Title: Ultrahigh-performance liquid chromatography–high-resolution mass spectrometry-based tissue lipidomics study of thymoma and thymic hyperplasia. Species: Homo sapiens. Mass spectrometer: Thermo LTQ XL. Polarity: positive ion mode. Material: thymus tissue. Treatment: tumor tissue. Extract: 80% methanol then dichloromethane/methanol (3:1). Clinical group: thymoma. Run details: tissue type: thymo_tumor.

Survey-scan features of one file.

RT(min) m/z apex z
9.66 660.554 1.4e5 -
9.72 718.538 1.7e6 1
9.75 684.554 1.8e5 1
9.84 768.555 2.0e7 1
9.85 794.568 1.8e6 1
9.88 796.619 7.8e5 1
9.93 822.635 4.4e5 1
9.94 733.621 1.9e5 1
10.02 718.574 1.6e6 1
10.06 836.616 3.0e6 1
10.09 838.630 1.9e6 1
10.09 684.202 4.7e5 1
10.11 776.559 1.3e6 1
10.11 794.606 1.0e6 1
10.11 744.587 3.4e5 1
10.17 748.585 9.5e5 1
10.17 752.558 8.7e5 1
10.17 812.643 2.2e5 1
10.18 812.579 2.4e5 1
10.18 840.635 1.4e5 1
10.21 812.617 3.6e7 1
10.21 771.572 2.0e5 -
10.26 812.654 2.3e5 1
10.27 790.560 2.7e6 1
10.27 812.593 2.7e5 1
10.29 744.555 8.3e6 1
10.33 774.601 2.4e6 1
10.47 720.591 4.5e6 1
10.53 746.606 1.4e7 1
10.55 634.540 1.5e6 1
10.56 746.582 1.4e5 -
10.62 662.570 3.6e5 1
10.65 822.636 4.7e5 1
10.67 796.621 3.4e6 1
10.67 660.556 1.9e6 1
10.68 688.587 7.8e5 -
10.70 102.127 1.4e5 -
10.70 754.572 1.4e5 1
10.75 689.590 3.3e5 1
10.76 502.291 1.8e5 1
10.78 772.621 1.3e6 1
10.78 784.586 1.1e6 1
10.78 686.571 3.4e5 1
10.78 714.602 1.4e5 1
10.83 102.127 1.5e5 -
10.87 794.570 2.1e6 1
10.87 848.650 1.9e5 1
10.87 596.596 1.6e5 1
10.89 800.614 2.6e5 1
10.98 770.570 6.4e6 1
10.98 864.645 1.9e5 -
11.03 752.560 9.7e6 1
11.03 838.632 6.7e6 1
11.09 778.574 7.0e5 1
11.10 702.543 7.2e5 1
11.21 102.127 1.5e5 -
11.23 610.540 2.5e6 1
11.26 102.127 1.6e5 -
11.29 638.570 1.0e6 1
11.36 636.556 2.3e6 1
11.38 664.587 1.0e6 1
11.43 504.512 1.6e5 1
11.44 102.127 1.9e5 -
11.51 785.654 3.5e5 1
11.60 788.582 1.4e5 1
11.62 764.608 1.2e6 1
11.62 728.558 2.2e5 1
11.66 762.602 1.0e7 1
11.66 566.549 3.0e5 1
11.69 788.581 1.7e5 1
11.74 759.639 7.7e5 1
11.75 864.645 3.3e5 1
11.81 788.617 3.3e7 1
11.81 796.584 2.1e6 1
11.84 788.584 2.0e5 1
11.90 811.668 4.9e6 1
11.92 838.629 2.2e5 1
11.97 813.673 5.6e5 1
12.01 636.555 6.1e5 1
12.01 788.587 1.8e5 1
12.07 785.655 2.6e5 -
12.09 102.127 1.5e5 -
12.14 662.571 5.7e5 1
12.17 814.631 4.3e6 1
12.20 690.602 3.5e5 -
12.20 664.586 1.5e5 1
12.23 778.575 2.7e5 1
12.30 840.647 5.0e5 1
12.35 102.127 2.2e5 -
12.38 754.575 3.1e5 1
12.47 102.127 2.4e5 -
12.57 102.127 2.3e5 -
12.57 822.599 1.9e5 1
12.67 772.585 4.2e5 1
12.76 746.570 5.2e6 1
12.76 686.572 5.4e5 1
12.76 592.577 5.0e5 1
12.76 796.584 1.7e5 1
12.77 637.635 6.2e5 1
12.77 714.603 5.4e5 1
12.84 102.127 2.0e5 -
12.87 662.571 4.1e5 1
12.87 504.513 1.7e5 1
12.89 690.603 4.2e5 1
12.99 102.127 2.5e5 -
13.01 688.587 2.1e5 1
13.02 716.618 2.7e5 1
13.13 102.127 2.7e5 -
13.16 799.668 2.8e5 1
13.16 607.613 1.7e5 -
13.16 866.662 1.6e5 1
13.31 780.590 4.2e5 1
13.40 758.222 2.4e5 1
13.45 102.127 2.9e5 -
13.52 102.127 2.8e5 1
13.63 102.127 2.8e5 -
13.74 749.624 2.7e5 -
13.74 850.667 1.7e5 1
13.79 748.622 6.4e5 -
13.79 586.540 1.5e5 1
13.84 690.602 1.8e6 1
13.87 662.572 6.4e6 1
13.87 774.637 3.2e5 1
13.87 102.127 2.4e5 -
13.87 782.604 1.5e5 1
13.89 688.587 1.3e6 1
13.89 716.618 2.8e5 1
13.90 612.556 2.1e6 1
13.94 640.586 7.6e5 1
13.94 121.122 1.6e5 -
13.99 876.684 3.9e5 1
14.02 121.122 1.7e5 -
14.05 624.628 1.8e5 1
14.08 730.574 4.6e5 1
14.08 121.122 1.7e5 -
14.14 578.586 1.6e5 1
14.15 664.587 5.8e5 1
14.15 692.618 2.4e5 1
14.19 666.603 1.8e6 1
14.20 638.572 4.2e6 1
14.28 813.686 2.7e7 1
14.30 816.648 1.6e6 1
14.31 972.733 2.2e5 1
14.33 842.662 6.4e5 1
14.33 532.544 3.7e5 1
14.33 790.633 3.0e5 1
14.33 892.676 1.7e5 1
14.37 787.670 3.1e6 1
14.37 647.459 8.4e5 1
14.37 688.586 2.7e5 1
14.39 839.697 1.8e5 1
14.40 646.613 4.3e6 1
14.40 691.671 1.1e6 1
14.40 121.122 2.4e5 -
14.42 690.602 2.0e5 1
14.44 664.587 5.1e6 1
14.44 620.597 6.1e5 1
14.44 102.127 2.4e5 -
14.45 692.619 1.8e6 1
14.45 240.268 6.9e5 1
14.45 521.539 5.5e5 1
14.47 504.513 2.4e6 1
14.47 609.629 1.1e6 1
14.50 530.529 1.0e6 1
14.50 635.645 7.2e5 1
14.50 266.284 3.4e5 1
14.51 547.555 1.9e5 1
14.54 800.616 3.2e5 1
14.56 810.683 1.2e6 1
14.56 708.612 1.5e5 1
14.58 102.127 2.9e5 -
14.58 665.665 1.7e5 1
14.58 620.607 1.4e5 1
14.59 774.601 3.6e5 1
14.61 556.544 1.6e5 1
14.64 690.603 1.3e6 1
14.64 718.634 9.3e5 1
14.64 815.700 7.4e5 1
14.67 268.300 3.3e5 1
14.67 102.127 3.2e5 -
14.67 549.570 2.0e5 1
14.69 532.544 1.0e6 1
14.70 634.613 3.0e5 1
14.70 121.122 2.9e5 -
14.70 827.699 2.6e5 1
14.70 832.240 2.3e5 1
14.77 801.685 7.1e5 1
14.77 878.700 6.3e5 1
14.82 121.122 2.9e5 -
14.85 614.571 3.2e5 1
14.85 518.528 1.4e5 1
14.87 640.587 2.7e6 1
14.87 668.618 1.3e6 1
14.92 666.603 5.7e5 1
14.92 632.634 5.2e5 1
14.92 102.127 3.1e5 -
14.92 694.633 2.5e5 1
14.93 677.691 1.7e5 1
14.95 606.618 3.4e5 1
14.97 102.127 3.4e5 -
